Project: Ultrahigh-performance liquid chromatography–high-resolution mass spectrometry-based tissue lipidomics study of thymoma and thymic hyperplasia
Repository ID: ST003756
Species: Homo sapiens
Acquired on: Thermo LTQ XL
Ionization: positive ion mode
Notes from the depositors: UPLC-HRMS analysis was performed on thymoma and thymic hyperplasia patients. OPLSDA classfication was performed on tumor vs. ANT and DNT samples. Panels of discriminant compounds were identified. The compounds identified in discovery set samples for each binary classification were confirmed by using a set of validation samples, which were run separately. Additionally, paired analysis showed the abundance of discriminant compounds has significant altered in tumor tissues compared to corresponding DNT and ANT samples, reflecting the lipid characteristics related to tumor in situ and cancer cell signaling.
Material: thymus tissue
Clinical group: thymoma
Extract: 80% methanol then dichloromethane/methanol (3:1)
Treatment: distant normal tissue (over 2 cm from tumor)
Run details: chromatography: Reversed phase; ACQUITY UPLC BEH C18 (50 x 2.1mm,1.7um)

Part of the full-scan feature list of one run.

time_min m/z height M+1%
7.19 759.799 9.2e3 70
7.19 758.939 9.1e3 105
7.19 759.848 8.0e3 101
7.19 1197.323 7.4e3 149
7.19 759.820 7.3e3 81
7.19 764.673 7.0e3 -
7.19 760.364 6.3e3 124
7.19 168.684 6.3e3 -
7.19 760.059 5.4e3 133
7.21 717.589 3.5e4 -
7.21 758.337 2.0e4 170
7.21 283.741 2.0e4 -
7.21 758.746 2.0e4 67
7.21 793.546 1.6e4 49
7.21 758.306 1.4e4 136
7.21 758.290 1.4e4 54
7.21 198.701 1.0e4 -
7.21 758.843 9.0e3 -
7.21 1186.338 8.3e3 -
7.21 564.533 8.2e3 -
7.21 759.973 7.7e3 84
7.21 821.586 6.9e3 -
7.21 1158.329 6.8e3 -
7.21 763.580 5.6e3 -
7.21 1008.514 5.1e3 -
7.22 758.447 3.5e4 -
7.22 759.771 1.1e4 53
7.22 758.907 1.1e4 108
7.22 758.929 9.8e3 150
7.22 758.125 7.0e3 -
7.22 198.697 6.1e3 -
7.22 783.066 5.9e3 -
7.22 813.544 5.2e3 -
7.22 861.614 5.1e3 -
7.22 198.693 4.9e3 -
7.22 760.179 4.9e3 -
7.24 837.544 6.4e4 27
7.24 758.617 6.3e4 55
7.24 759.634 2.5e4 -
7.24 759.469 2.2e4 -
7.24 758.361 2.1e4 123
7.24 758.242 1.3e4 -
7.24 758.889 1.0e4 113
7.24 942.522 1.0e4 -
7.24 770.560 7.2e3 -
7.24 759.161 6.3e3 -
7.24 1171.847 6.0e3 -
7.24 196.899 5.8e3 -
7.24 198.717 5.1e3 -
7.25 718.592 1.3e4 -
7.25 522.595 1.1e4 -
7.25 820.582 9.2e3 -
7.25 758.986 7.4e3 80
7.25 742.574 7.3e3 -
7.25 682.558 7.1e3 -
7.27 690.505 2.0e4 34
7.27 192.855 6.4e3 -
7.27 759.218 5.3e3 -
7.28 196.822 1.9e4 -
7.28 807.567 1.4e4 -
7.28 785.549 1.4e4 -
7.28 196.148 1.0e4 -
7.28 198.710 1.0e4 -
7.28 429.268 8.8e3 -
7.28 760.505 7.0e3 -
7.28 1185.838 7.0e3 -
7.28 965.847 6.2e3 -
7.30 900.550 8.0e3 50
7.30 730.573 5.6e3 -
7.31 758.706 1.4e4 -
7.31 784.672 9.8e3 -
7.31 784.504 9.5e3 -
7.31 784.707 5.4e3 -
7.33 806.564 1.7e4 -
7.33 740.549 5.6e3 -
7.33 943.526 4.9e3 -
7.35 784.650 1.4e4 -
7.35 745.630 1.0e4 50
7.35 785.628 9.5e3 -
7.36 792.586 4.8e4 49
7.36 758.484 1.6e4 -
7.36 785.522 5.1e3 -
7.38 759.530 1.1e4 -
7.38 785.542 6.1e3 -
7.39 776.554 5.5e3 -
7.41 727.569 7.1e3 46
7.43 632.523 7.3e4 31
7.44 660.555 8.1e4 33
7.44 818.602 3.1e4 46
7.44 854.572 3.0e4 49
7.44 612.590 1.6e4 35
7.44 775.550 8.3e3 -
7.44 705.628 5.0e3 -
7.46 758.538 1.5e4 45
7.46 151.096 5.2e3 -
7.49 798.598 3.5e4 50
7.51 932.619 3.8e4 43
7.51 796.581 2.2e4 -
7.51 540.532 9.6e3 37
7.51 136.061 6.8e3 -
7.51 573.489 4.9e3 -
7.53 100.623 6.6e4 -
7.53 100.734 1.6e4 -
7.53 887.562 1.4e4 51
7.53 960.747 6.9e3 70
7.53 758.515 4.7e3 -
7.54 957.524 1.8e4 47
7.54 627.533 1.3e4 38
7.54 196.819 1.0e4 -
7.54 516.424 9.8e3 -
7.54 860.613 8.4e3 62
7.54 1045.497 4.8e3 47
7.56 524.502 6.6e4 19
7.56 909.543 1.6e4 42
7.56 930.602 1.0e4 69
7.56 151.096 8.0e3 -
7.56 904.651 5.6e3 54
7.58 569.559 1.9e4 34
7.58 544.455 1.0e4 37
7.58 748.526 9.2e3 59
7.58 824.613 7.7e3 -
7.59 908.599 7.7e3 -
7.61 494.564 3.0e4 29
7.61 792.550 2.0e4 45
7.61 122.096 6.8e3 -
7.61 780.633 6.5e3 -
7.61 962.762 4.8e3 -
7.64 766.571 1.2e4 36
7.66 808.662 7.7e3 43
7.66 738.502 5.1e3 57
7.68 196.820 1.1e4 -
7.68 784.479 4.7e3 -
7.70 784.555 1.7e4 48
7.70 784.515 7.7e3 45
7.70 784.693 6.2e3 -
7.70 784.470 5.8e3 -
7.70 784.668 5.6e3 -
7.70 785.630 5.3e3 -
7.70 575.463 4.9e3 -
7.71 785.623 9.3e3 -
7.71 632.606 5.3e3 -
7.73 784.641 9.5e3 41
7.73 784.703 4.7e3 -
7.75 784.520 8.8e3 52
7.75 784.675 4.7e3 -
7.76 187.126 5.6e3 -
7.76 683.542 5.0e3 -
7.78 766.556 3.0e4 34
7.80 572.486 1.0e4 -
7.80 784.529 5.4e3 -
7.81 710.570 1.6e4 41
7.81 682.538 9.7e3 -
7.83 838.557 7.5e4 40
7.83 692.557 3.2e4 34
7.85 144.101 1.2e4 -
7.87 126.054 8.2e3 -
7.87 743.602 6.2e3 43
7.90 141.113 1.1e4 -
7.90 113.070 5.5e3 -
7.90 1024.717 4.8e3 -
7.92 638.213 9.5e3 -
7.92 822.597 9.3e3 51
7.92 614.175 9.2e3 37
7.92 318.299 4.7e3 -
7.93 265.008 6.1e3 -
7.93 100.075 5.0e3 -
7.95 116.106 1.0e4 -
7.97 145.169 7.0e4 -
7.97 750.541 2.8e4 37
7.97 139.122 8.7e3 -
7.97 661.641 8.7e3 -
7.99 130.158 2.3e4 -
7.99 195.122 1.4e4 -
8.00 568.542 7.4e3 -
8.00 384.934 6.8e3 -
8.02 800.613 1.9e4 47
8.02 768.565 6.7e3 -
8.02 886.628 6.6e3 51
8.04 718.572 2.7e4 50
8.04 196.824 8.5e3 -
8.05 274.274 2.9e4 -
8.05 837.617 1.9e4 34
8.05 134.986 6.0e3 -
8.05 116.081 4.9e3 -
8.07 502.291 1.7e4 27
8.07 530.345 1.2e4 -
8.07 584.523 8.5e3 38
8.09 742.572 2.9e4 35
8.11 111.091 2.8e4 -
8.11 783.571 1.7e4 -
8.11 172.133 6.8e3 -
8.11 109.075 5.8e3 -
8.11 198.699 4.8e3 -
8.12 196.814 7.3e3 -
8.14 766.537 7.7e4 35
8.14 796.610 6.0e4 13
8.14 324.216 1.5e4 -
8.14 820.617 1.3e4 56
8.14 810.522 9.0e3 -
8.16 436.341 5.2e4 -
8.16 782.568 3.5e4 -
8.16 330.336 2.2e4 -
8.16 788.573 6.6e3 41
8.16 788.500 4.9e3 48
8.18 430.407 1.2e4 -
8.18 460.267 7.4e3 -
8.18 788.519 5.7e3 -
8.18 231.116 4.7e3 -
8.19 875.530 1.1e4 51
8.19 143.154 6.7e3 -
8.19 811.525 4.8e3 -
8.21 437.344 9.5e3 -
8.21 600.517 9.0e3 31
8.21 150.112 6.4e3 -
8.23 429.404 7.1e4 -
8.23 660.638 1.4e4 -
8.23 522.595 1.1e4 -
8.23 791.550 1.1e4 -
8.23 833.598 1.0e4 -
8.23 302.305 9.8e3 18
8.25 145.169 6.7e4 6
8.25 724.526 5.8e4 31
8.25 594.580 4.1e4 33
8.25 522.522 2.1e4 30
8.25 793.554 7.4e3 -
8.25 567.580 6.1e3 -
8.25 860.612 5.7e3 -
8.25 603.492 4.9e3 49
8.25 112.075 4.9e3 -
8.26 358.367 2.1e4 -
8.26 798.597 1.9e4 39
8.30 792.551 1.9e4 -
8.32 604.580 2.0e4 46
8.35 768.552 4.9e4 41
8.35 268.300 2.1e4 13
8.37 114.091 5.9e3 -
8.38 708.561 5.9e3 46
8.40 754.536 2.8e4 49
8.40 708.545 1.5e4 49
8.40 708.481 1.4e4 -
8.40 731.489 9.0e3 43
8.40 680.451 6.7e3 -
8.40 680.512 6.6e3 -
8.40 709.538 6.5e3 -
8.40 640.550 6.3e3 43
8.40 808.616 5.1e3 46
8.40 186.148 4.7e3 -
8.44 764.572 1.9e4 43
8.44 744.570 8.6e3 36
8.44 607.368 6.4e3 64
8.44 495.227 5.3e3 -
8.45 685.433 9.6e3 34
8.45 734.525 9.4e3 -
8.45 709.484 5.6e3 -
8.45 311.330 5.5e3 -
8.47 906.604 6.1e4 43
8.47 196.819 9.9e3 -
8.47 807.613 7.9e3 -
8.47 708.570 6.3e3 43
8.47 552.308 5.3e3 -
8.47 777.568 5.0e3 50
8.47 294.982 5.0e3 -
8.49 610.539 4.2e4 31
8.49 658.538 1.2e4 38
8.49 283.018 4.9e3 -
8.50 582.507 2.9e4 30
8.50 686.570 1.2e4 46
8.50 551.296 9.0e3 -
8.50 221.060 8.7e3 -
8.50 708.447 4.7e3 -
8.50 374.361 4.7e3 -
8.52 478.291 3.7e4 18
8.52 720.607 6.0e3 -
8.52 551.306 5.7e3 -
8.54 240.180 4.7e3 -
8.55 495.238 5.3e3 -
8.57 104.106 1.6e4 -
8.57 684.554 6.7e3 57
8.59 116.143 3.5e4 -
8.59 103.122 1.9e4 -
8.59 100.111 1.9e4 -
8.59 607.366 6.4e3 -
8.61 174.160 7.7e4 -
8.61 113.107 4.1e4 -
8.61 125.107 2.1e4 -
8.61 719.604 1.8e4 -
8.61 712.585 6.1e3 -
8.62 636.555 5.8e4 31
8.62 117.138 3.0e4 -
8.62 115.122 2.7e4 -
8.62 862.629 5.9e3 47
8.64 608.523 7.3e4 26
8.64 250.956 3.1e4 -
8.64 110.059 1.6e4 -
8.67 726.544 3.8e4 39
8.69 734.465 8.9e3 -
8.69 1077.032 8.7e3 -
8.69 745.607 8.0e3 -
8.69 1076.026 7.6e3 -
8.71 520.507 3.4e4 39
8.71 838.556 3.4e4 43
8.72 752.556 3.3e4 51
8.72 550.626 6.5e3 -
8.74 700.527 3.7e4 44
8.74 750.597 1.1e4 53
8.74 560.499 6.9e3 36
8.74 918.521 6.9e3 -
8.74 282.279 6.8e3 -
8.74 734.992 5.0e3 -
8.76 196.823 1.9e4 -
8.76 851.538 1.1e4 -
8.76 734.877 8.4e3 -
8.76 778.572 6.6e3 -
8.76 734.250 5.3e3 -
8.77 734.709 1.6e4 -
8.77 734.884 9.2e3 -
8.77 735.395 7.9e3 -
8.77 735.106 6.7e3 170
8.77 735.154 6.4e3 -
8.79 734.611 6.0e4 40
8.79 734.509 5.0e4 54
8.79 734.846 1.2e4 59
8.79 734.823 1.2e4 -
8.79 772.521 1.0e4 -
8.79 1112.344 1.0e4 -
8.79 183.770 9.4e3 -
8.79 735.135 8.7e3 168
8.79 734.326 8.1e3 120
8.79 734.914 6.2e3 107
8.79 635.643 6.1e3 52
8.80 815.560 8.4e4 23
8.80 850.534 2.3e4 -
8.80 183.895 1.2e4 -
8.80 801.566 1.1e4 -
8.80 746.058 8.6e3 -
8.80 734.899 8.1e3 99
8.80 822.540 7.6e3 -
8.80 734.961 7.4e3 129
8.80 1137.337 6.8e3 -
8.80 753.582 6.4e3 -
8.80 745.062 6.0e3 -
8.80 315.423 5.3e3 -
8.82 756.549 4.6e4 48
8.82 183.645 2.8e4 -
8.82 798.597 1.8e4 63
8.82 734.937 9.4e3 119
8.82 1125.354 9.1e3 -
8.82 734.287 8.6e3 104
8.82 1149.337 8.2e3 -
8.82 735.381 8.2e3 88
8.82 735.388 8.0e3 71
8.82 734.922 7.7e3 126
8.82 734.218 7.7e3 -
8.82 734.299 7.0e3 129
8.82 733.568 6.6e3 -
8.82 163.128 6.4e3 -
8.82 770.554 6.0e3 -
8.83 734.801 1.3e4 -
8.83 734.335 1.0e4 95
8.83 734.318 9.4e3 125
8.83 736.889 9.2e3 -
8.83 734.277 8.2e3 139
8.83 122.125 7.7e3 -
8.83 735.764 7.0e3 -
8.83 550.627 4.8e3 -
8.83 735.863 4.8e3 -
8.85 735.546 6.5e4 -
8.85 734.519 5.9e4 55
8.85 734.646 3.3e4 39
8.85 738.577 2.5e4 20
8.85 761.525 2.1e4 -
8.85 273.493 1.8e4 -
8.85 198.705 1.6e4 -
8.85 734.808 1.2e4 -
8.85 735.494 1.1e4 -
8.85 734.854 8.5e3 83
8.85 1136.830 7.5e3 -
8.85 1136.343 6.3e3 -
8.85 190.814 5.7e3 -
8.85 182.904 5.6e3 -
8.85 728.824 5.3e3 -
8.85 840.562 4.9e3 -
8.86 734.343 1.1e4 185
8.86 734.386 1.0e4 -
8.86 1163.348 8.6e3 -
8.86 783.058 8.0e3 -
8.86 1125.855 8.0e3 -
8.86 734.226 6.2e3 -
8.88 734.456 2.1e4 -
8.88 734.695 2.1e4 -
8.88 1149.837 9.6e3 79
8.88 734.838 9.6e3 -
8.88 186.983 6.6e3 -
8.88 166.130 5.3e3 -
8.89 761.550 4.0e4 -
8.89 760.457 2.3e4 49
8.89 186.854 1.3e4 -
8.89 736.549 1.1e4 -
8.89 1124.859 5.3e3 -
8.89 198.698 5.0e3 -
